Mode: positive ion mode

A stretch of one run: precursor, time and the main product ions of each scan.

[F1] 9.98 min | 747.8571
mass/charge: 101.0940 117.0904 206.1487 460.3075 721.8387 744.4952 744.8317 745.1629 745.5051 745.8295
Height: 39 42 29 42 28 28 42 100 48 33

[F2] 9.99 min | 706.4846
mass/charge: 117.0918 175.1339 273.1839 325.2179 447.2917 467.3070 505.3374 704.4946 704.8314 706.4839
Height: 3 2 2 2 2 1 2 3 2 100

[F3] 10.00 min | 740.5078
mass/charge: 179.1177 720.8201 721.1599 721.4880 736.4997 736.8331 737.5024 738.2448 738.8528 740.5049
Height: 15 36 25 18 47 33 22 17 16 100

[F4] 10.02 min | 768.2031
mass/charge: 117.0900 175.1312 605.4043 736.4948 737.5066 764.5181 764.8429 765.1884 765.5221 768.2039
Height: 19 22 17 19 17 72 100 42 19 45

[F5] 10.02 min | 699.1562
mass/charge: 117.0921 157.1218 267.1772 380.2444 409.2722 409.7694 467.3078 505.3379 679.4626 696.1376
Height: 100 86 97 85 83 86 97 68 84 74

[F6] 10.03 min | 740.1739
mass/charge: 99.0801 686.8233 720.8290 721.1559 736.5120 736.8401 737.4921 738.1669 738.5074 740.1722
Height: 6 6 8 9 12 9 6 7 12 100

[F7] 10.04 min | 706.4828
mass/charge: 117.0901 186.1250 233.1767 267.1769 305.8729 325.2189 621.4109 704.5023 704.8349 706.4828
Height: 2 1 1 1 1 2 2 4 3 100

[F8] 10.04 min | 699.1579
mass/charge: 81.0297 117.0909 247.8317 380.2455 389.2508 409.2672 438.2883 447.2902 496.3262 505.3327
Height: 45 61 67 67 59 64 61 51 100 45

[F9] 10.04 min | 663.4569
mass/charge: 327.0774 383.1406 439.2029 495.2665 496.2684 551.3293 552.3364 607.3923 608.3919 663.4473
Height: 39 46 45 100 47 70 32 29 32 71

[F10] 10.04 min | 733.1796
mass/charge: 115.0746 247.8287 447.2935 466.8004 467.3078 706.8146 707.1797 730.1494 730.4979 730.8231
Height: 25 25 23 23 34 35 23 28 100 39

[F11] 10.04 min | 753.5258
mass/charge: 99.0810 117.0907 175.1355 737.5114 749.5053 749.8345 750.1749 750.5106 750.8367 753.5273
Height: 48 36 53 41 47 100 90 94 62 56

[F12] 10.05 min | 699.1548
mass/charge: 117.0902 247.8309 267.1767 273.1887 305.8721 409.2652 438.2864 467.3106 496.3306 525.3453
Height: 43 100 75 46 72 49 75 66 52 41

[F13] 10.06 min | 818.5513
mass/charge: 152.0847 419.9756 764.1630 769.5249 814.5287 814.8806 815.5604 816.5637 816.8965 818.5521
Height: 5 5 5 6 10 6 6 16 8 100

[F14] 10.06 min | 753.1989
mass/charge: 117.0904 685.4360 706.4697 737.5117 749.5012 749.8428 750.1752 750.5088 750.8507 751.1819
Height: 44 32 36 38 73 90 100 89 57 36

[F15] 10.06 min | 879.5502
mass/charge: 217.1047 218.1080 235.1561 685.4596 770.8591 876.9185 877.2514 877.5951 877.9240
Height: 100 12 3 3 2 7 14 5 7

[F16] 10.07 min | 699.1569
mass/charge: 117.0927 247.8301 409.2663 438.2933 447.2931 467.3092 496.3301 505.3332 525.3502 554.3709
Height: 66 91 61 74 80 75 75 66 100 90

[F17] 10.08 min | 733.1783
mass/charge: 99.0814 117.0908 267.1823 438.2874 447.2922 576.3802 688.4512 707.1530 730.4861 730.8242
Height: 50 97 61 68 80 59 70 73 100 86

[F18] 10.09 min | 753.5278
mass/charge: 175.1315 518.3520 547.3831 749.5073 749.8336 750.1702 750.5131 750.8415 751.2113 753.5388
Height: 44 42 40 64 56 100 58 50 39 40

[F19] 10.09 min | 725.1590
mass/charge: 495.2680 663.4579 664.4593 685.4354 686.4404 721.1546 721.4929 721.8235 722.1666 725.1567
Height: 9 10 11 100 37 11 42 22 14 15

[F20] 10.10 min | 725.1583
mass/charge: 663.4509 685.4365 686.4358 687.4446 706.4848 706.8245 721.1608 721.4958 721.8276 725.1584
Height: 13 100 36 11 10 10 30 47 28 36

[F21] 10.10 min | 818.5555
mass/charge: 706.1317 737.4990 740.1774 740.5067 769.8613 815.0538 815.5528 816.9028 816.9647 818.5551
Height: 7 3 3 4 7 3 3 6 6 100

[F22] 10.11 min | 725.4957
mass/charge: 215.1477 495.2660 663.4566 685.4329 686.4406 706.4795 706.8068 721.4934 721.8266 725.4944
Height: 15 13 12 100 55 23 10 23 38 83

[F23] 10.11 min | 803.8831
mass/charge: 99.0810 302.2045 706.1656 706.5008 754.8419 755.1735 800.8854 801.2209 802.2219 803.8793
Height: 6 7 6 8 7 6 7 8 8 100

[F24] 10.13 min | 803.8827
mass/charge: 453.3110 706.8301 740.5084 755.5129 800.0558 800.5482 801.8904 802.1026 802.2266 803.8771
Height: 5 5 6 7 4 4 6 4 11 100

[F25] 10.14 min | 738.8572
mass/charge: 101.0960 117.0901 206.1416 447.2976 489.3267 735.5038 735.8433 736.1646 736.5009 738.8662
Height: 33 52 33 33 48 87 68 58 43 100

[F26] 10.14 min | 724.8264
mass/charge: 87.0433 215.1501 363.9192 685.4350 686.4406 720.8221 721.1557 721.4922 721.8204 724.8235
Height: 8 9 8 40 17 32 40 40 28 100

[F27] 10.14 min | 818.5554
mass/charge: 115.0781 137.1055 403.2457 725.4970 815.0850 815.3282 816.5163 816.5764 816.8961 818.5515
Height: 4 4 4 3 3 3 4 14 15 100

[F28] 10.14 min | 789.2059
mass/charge: 124.0862 740.1783 740.4883 781.5465 785.2064 785.5198 785.6306 787.2160 787.5353 789.2070
Height: 5 11 7 6 6 6 6 14 6 100

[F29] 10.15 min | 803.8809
mass/charge: 175.1268 497.3270 605.9017 706.4794 755.8540 788.8702 799.8388 801.8899 802.2325 803.8785
Height: 3 2 3 2 3 2 3 7 13 100

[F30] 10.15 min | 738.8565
mass/charge: 325.2190 371.2438 447.2895 467.3057 496.3360 735.4993 735.8383 736.4753 736.7252 738.8481
Height: 61 59 71 81 74 100 90 75 73 92

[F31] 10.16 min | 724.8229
mass/charge: 447.2899 503.3189 685.4436 686.4452 706.8157 721.1542 721.5001 721.8194 722.2283 724.8251
Height: 14 11 29 20 11 34 41 29 13 100

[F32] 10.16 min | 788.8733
mass/charge: 101.0951 175.1303 302.2126 730.4998 730.8274 784.5335 784.8655 785.5396 787.2283 788.8656
Height: 9 6 6 5 4 7 9 6 9 100

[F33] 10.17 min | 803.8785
mass/charge: 101.0951 233.1772 613.3938 740.1751 755.1884 755.5283 801.5370 801.8948 802.2295 803.8796
Height: 3 4 3 3 4 3 4 6 11 100

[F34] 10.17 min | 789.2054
mass/charge: 175.1407 431.3091 731.1552 740.1752 754.8494 785.1948 785.5441 787.2181 787.5487 789.2067
Height: 4 4 4 7 4 8 8 7 8 100

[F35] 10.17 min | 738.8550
mass/charge: 108.0872 247.8270 273.1883 447.2863 467.8085 735.5075 735.8245 736.1605 736.4882 738.8511
Height: 62 67 51 65 70 67 88 59 61 100

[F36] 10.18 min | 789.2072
mass/charge: 740.1705 740.5032 765.1888 769.5056 785.1858 785.2715 786.5488 787.2182 787.5548 789.2040
Height: 9 9 3 4 6 3 3 3 4 100

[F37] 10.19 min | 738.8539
mass/charge: 87.0443 389.2598 409.2659 546.3751 547.3644 563.3999 735.8378 736.1870 736.9804 738.8516
Height: 56 67 80 69 55 58 58 97 71 100

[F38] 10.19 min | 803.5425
mass/charge: 157.1217 175.1327 233.1735 740.8442 745.1716 751.1682 754.8423 799.2375 800.1987 803.5469
Height: 5 4 6 5 4 4 5 5 4 100

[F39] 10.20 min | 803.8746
mass/charge: 438.2865 518.3316 700.4801 725.8293 754.8405 801.2010 801.5416 801.8964 802.2272 803.8774
Height: 4 3 3 4 4 4 4 8 15 100

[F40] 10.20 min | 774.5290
mass/charge: 99.0908 117.0925 726.1663 755.8444 770.5244 770.8530 771.1940 771.8604 772.5506 774.5330
Height: 7 7 6 10 19 9 8 18 11 100

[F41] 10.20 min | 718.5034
mass/charge: 186.1217 267.1765 438.2832 467.3126 496.3266 554.3815 715.4896 715.8108 716.1487 716.4802
Height: 33 39 43 30 59 30 30 100 33 28

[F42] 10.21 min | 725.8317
mass/charge: 99.0809 117.0918 215.1467 305.8756 344.9025 447.2904 685.4395 723.8397 724.1761 725.8308
Height: 2 3 2 3 2 2 3 3 3 100

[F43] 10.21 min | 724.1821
mass/charge: 137.1070 175.1332 305.8717 621.4210 679.4621 685.4410 720.8252 721.1517 721.4871 724.1757
Height: 28 33 41 26 27 93 36 37 100 38

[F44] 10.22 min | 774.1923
mass/charge: 117.1005 438.2932 709.4699 735.4822 740.1805 769.8571 770.1650 770.5258 772.5338 774.1937
Height: 6 6 5 5 6 7 16 14 7 100

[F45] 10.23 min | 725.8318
mass/charge: 117.0893 267.1774 305.8719 363.9182 685.4337 686.4420 723.8450 724.1759 724.2476 725.8310
Height: 4 2 2 2 3 3 3 3 2 100

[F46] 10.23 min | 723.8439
mass/charge: 244.1688 251.1895 325.2179 389.2562 447.2945 525.3568 685.4380 720.8244 721.1526 723.8491
Height: 55 39 84 47 46 42 64 55 100 62

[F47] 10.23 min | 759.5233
mass/charge: 706.4714 740.1683 740.5054 740.8415 755.5104 755.8566 756.0402 756.1836 756.5236 759.5180
Height: 27 24 31 18 100 93 24 35 23 83

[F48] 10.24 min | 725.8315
mass/charge: 99.0790 117.0901 215.1471 233.1753 305.8718 438.2869 722.4875 723.8442 724.1771 725.8307
Height: 2 2 2 2 2 2 1 2 4 100

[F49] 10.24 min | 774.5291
mass/charge: 81.0310 117.0921 293.7239 725.4917 725.8367 770.1830 770.5115 772.5249 772.8768 774.5282
Height: 3 6 2 3 4 3 4 8 12 100

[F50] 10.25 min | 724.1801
mass/charge: 108.0862 117.0915 137.1076 467.3025 505.3362 685.4394 720.8141 721.1565 721.8158 724.1822
Height: 45 64 40 64 42 100 43 69 48 85

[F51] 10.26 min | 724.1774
mass/charge: 117.0907 325.2166 389.2610 447.3005 467.3025 553.3658 685.4333 720.8233 721.1577 721.4813
Height: 86 41 60 47 69 40 100 50 51 48

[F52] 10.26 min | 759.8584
mass/charge: 175.1333 267.1797 740.1646 740.4991 740.8262 755.8443 756.1886 756.5201 758.2145 759.8516
Height: 11 10 22 15 9 18 13 11 9 100

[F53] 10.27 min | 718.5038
mass/charge: 117.0909 175.1341 186.1258 247.8319 267.1791 409.2648 438.2892 467.3087 496.3287 716.4838
Height: 100 60 71 65 78 70 98 69 78 62

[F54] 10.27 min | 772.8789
mass/charge: 117.0948 158.1261 767.5164 768.8434 769.1852 769.5163 769.8603 770.1936 770.5242 772.8795
Height: 20 20 20 41 60 100 78 69 27 34

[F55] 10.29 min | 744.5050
mass/charge: 725.4927 725.8328 726.1574 740.5067 740.8389 741.1736 741.5089 741.8376 742.1805 744.5124
Height: 12 7 3 56 100 64 22 5 3 6

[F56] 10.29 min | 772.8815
mass/charge: 115.0759 363.9099 496.3332 768.8571 769.1904 769.5176 769.8516 770.1821 770.5282 772.8810
Height: 25 25 27 27 37 100 66 45 39 45

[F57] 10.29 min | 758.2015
mass/charge: 438.2868 524.3411 725.8047 740.1677 754.5449 754.8455 755.1815 755.5178 755.8562 756.4981
Height: 19 14 15 28 24 82 100 85 58 15

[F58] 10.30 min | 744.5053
mass/charge: 725.4838 725.8318 726.1711 740.1616 740.5051 740.8403 741.1757 741.5077 741.8488 744.5046
Height: 5 10 7 5 73 100 58 36 8 15

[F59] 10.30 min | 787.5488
mass/charge: 446.2879 447.2944 547.3853 561.3577 783.5157 783.8663 784.1860 784.2841 784.5330 784.8656
Height: 41 49 42 41 55 57 89 49 100 54

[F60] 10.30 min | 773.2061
mass/charge: 563.3746 723.4741 725.5054 725.8411 769.1777 769.5168 769.8461 771.0352 771.5730 773.2052
Height: 39 37 35 50 46 100 60 32 35 48

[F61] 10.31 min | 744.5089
mass/charge: 725.4940 725.8296 726.1649 740.1666 740.5061 740.8383 741.1751 741.5085 741.8408 744.5014
Height: 8 9 6 7 71 100 63 20 5 20

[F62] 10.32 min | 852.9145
mass/charge: 296.1860 306.2239 331.1741 725.5112 725.8514 760.1878 774.8542 849.0968 850.9129 852.9077
Height: 9 11 9 12 10 10 10 16 28 100

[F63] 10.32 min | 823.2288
mass/charge: 117.0889 726.1656 774.5261 818.8862 819.2209 819.5599 819.8926 821.2281 821.5576 823.2306
Height: 10 15 14 30 12 10 11 19 15 100

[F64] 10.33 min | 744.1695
mass/charge: 725.5079 725.8274 726.1644 740.1697 740.5050 740.8412 741.1719 741.5080 741.8398 744.1668
Height: 4 13 11 38 100 99 50 20 9 19

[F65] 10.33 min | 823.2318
mass/charge: 117.0883 424.2929 740.5051 774.8485 818.5473 818.8948 819.2194 819.5494 821.5800 823.2305
Height: 9 7 7 8 11 12 19 9 10 100

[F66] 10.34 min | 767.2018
mass/charge: 389.2467 453.2905 459.3135 511.3353 554.8732 726.1531 744.1708 764.5099 764.8524 765.1785
Height: 49 66 43 54 50 58 76 78 100 43

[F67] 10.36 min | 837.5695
mass/charge: 173.0763 351.2287 725.8296 726.1630 788.8748 833.2415 833.5711 835.5903 835.9092 837.5692
Height: 8 11 11 10 10 17 12 8 22 100

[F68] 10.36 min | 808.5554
mass/charge: 725.4879 788.8672 789.5312 804.1973 804.5527 804.8740 805.2307 805.6004 806.5703 806.8746
Height: 48 38 50 37 100 73 73 43 65 50

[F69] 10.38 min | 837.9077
mass/charge: 233.1736 725.4821 725.8331 735.4843 759.5207 834.5810 835.5931 835.9023 836.2480 837.9033
Height: 7 10 17 9 8 18 7 17 19 100

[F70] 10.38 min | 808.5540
mass/charge: 759.5215 770.0583 775.2141 789.1937 804.2057 804.5439 804.8837 805.2272 806.5639 808.5515
Height: 7 8 6 14 10 20 7 9 8 100

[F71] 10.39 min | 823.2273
mass/charge: 431.2794 725.8189 774.5368 774.8538 819.2181 820.0595 821.2163 821.2818 821.5615 823.2249
Height: 11 12 23 12 22 11 10 11 21 100

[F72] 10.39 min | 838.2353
mass/charge: 173.0775 273.1881 583.4067 718.2376 789.2121 822.9156 835.9089 836.0946 836.5832 838.2321
Height: 7 9 6 6 8 6 7 8 19 100

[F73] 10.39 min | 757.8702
mass/charge: 438.2910 487.3277 505.3386 679.4650 754.4905 754.8454 755.1788 755.5125 755.8409 757.8640
Height: 46 41 45 40 50 84 100 99 82 57

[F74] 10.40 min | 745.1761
mass/charge: 317.8944 725.4935 725.8339 726.1662 726.8285 741.1854 742.8578 743.1934 743.4947 745.1774
Height: 7 14 9 18 8 8 9 8 9 100

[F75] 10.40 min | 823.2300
mass/charge: 117.1010 402.2597 763.5082 769.1765 818.8801 820.5667 821.0097 821.2343 821.5767 823.2295
Height: 5 5 6 7 5 8 5 9 21 100

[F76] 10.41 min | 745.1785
mass/charge: 99.0818 563.3746 725.4921 725.8328 726.1644 741.1643 741.5221 742.8530 743.1881 745.1769
Height: 5 4 8 15 11 10 6 9 8 100

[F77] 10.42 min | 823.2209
mass/charge: 176.1340 774.5279 781.1274 794.5969 795.5359 807.5361 820.2573 820.5649 821.5547 823.2249
Height: 8 8 6 6 7 6 6 9 19 100

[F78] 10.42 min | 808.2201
mass/charge: 99.0807 233.1753 389.2619 402.7773 759.5226 803.8793 804.2056 804.5680 806.5752 808.2120
Height: 11 11 12 12 15 20 17 18 17 100

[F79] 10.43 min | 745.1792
mass/charge: 115.0773 157.1229 447.2943 679.4505 725.8332 726.4990 742.5070 743.1852 743.5316 745.1768
Height: 5 5 6 5 7 5 5 11 7 100

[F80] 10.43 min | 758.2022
mass/charge: 81.0709 157.1202 360.2511 719.8924 754.5189 754.8452 755.1860 755.5118 756.5405 758.2018
Height: 49 56 50 61 81 66 59 58 78 100

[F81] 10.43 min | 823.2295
mass/charge: 123.1152 175.1319 618.9212 698.4880 760.1831 764.5247 774.5461 821.2306 821.5858 823.2263
Height: 5 7 5 5 6 5 6 5 6 100

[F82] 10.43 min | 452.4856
mass/charge: 107.9685 124.0430 124.1241 148.9373 207.0957 335.1773 391.3186 397.2260 450.2435 452.4835
Height: 6 8 6 7 8 8 6 7 9 100

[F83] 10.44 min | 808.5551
mass/charge: 313.2158 723.4815 759.8467 788.8671 789.5475 804.5599 805.0649 806.5511 806.8972 808.5508
Height: 7 6 6 9 6 7 6 10 11 100

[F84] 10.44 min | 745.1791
mass/charge: 117.0907 267.1772 718.4873 725.5063 725.8315 738.5023 743.1870 743.5175 743.5762 745.1769
Height: 4 3 3 3 3 3 4 6 4 100

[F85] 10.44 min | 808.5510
mass/charge: 319.2259 726.1594 740.5201 759.8586 760.5404 801.2192 805.5629 806.5676 806.9026 808.5544
Height: 4 4 4 4 5 4 5 10 4 100

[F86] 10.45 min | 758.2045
mass/charge: 87.0461 157.1054 233.1718 389.2519 505.3468 737.4932 738.7456 752.5229 754.8444 758.2067
Height: 43 43 64 48 42 57 44 43 46 100

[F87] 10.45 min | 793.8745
mass/charge: 215.1521 505.3099 563.3820 774.1912 774.5207 789.8759 790.2158 791.5608 792.2292 793.8820
Height: 8 7 7 11 8 36 23 8 13 100

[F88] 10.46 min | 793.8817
mass/charge: 99.0857 117.0950 725.1505 744.8409 774.5197 774.8431 789.5305 789.8667 792.2139 793.8779
Height: 7 7 8 7 16 9 9 9 18 100

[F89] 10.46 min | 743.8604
mass/charge: 215.1515 621.4258 725.8406 726.1638 740.1721 740.2320 740.2618 740.5048 740.8424 743.8573
Height: 54 33 75 41 73 33 31 100 96 33

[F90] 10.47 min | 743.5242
mass/charge: 81.0327 175.1328 737.4819 740.1755 740.2482 740.5082 740.8411 741.1777 741.5020 743.5313
Height: 35 41 34 81 42 100 87 39 33 44

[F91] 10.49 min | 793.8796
mass/charge: 99.0809 774.2013 774.8694 789.5301 789.8685 790.2044 790.5350 790.6017 792.2208 793.8748
Height: 10 8 6 7 7 14 8 6 17 100

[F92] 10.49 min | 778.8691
mass/charge: 725.4919 725.8266 759.5239 774.5261 774.8685 775.1987 775.5305 775.8732 776.0444 778.8681
Height: 12 8 11 27 100 61 35 10 10 30

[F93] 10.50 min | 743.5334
mass/charge: 273.1821 438.7931 679.4556 740.4872 740.5229 740.7533 740.8394 741.1830 741.5303 743.5285
Height: 46 44 42 77 82 51 69 81 42 100

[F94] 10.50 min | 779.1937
mass/charge: 739.5102 759.5105 759.8502 760.1845 774.8557 775.1968 775.5262 775.8657 777.5627 779.1987
Height: 14 18 19 19 36 100 47 22 13 76

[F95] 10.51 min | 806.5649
mass/charge: 351.2346 380.2528 746.2024 759.5214 760.1978 802.8729 803.2213 803.5521 803.8629 804.5357
Height: 19 19 20 19 21 89 53 100 69 24
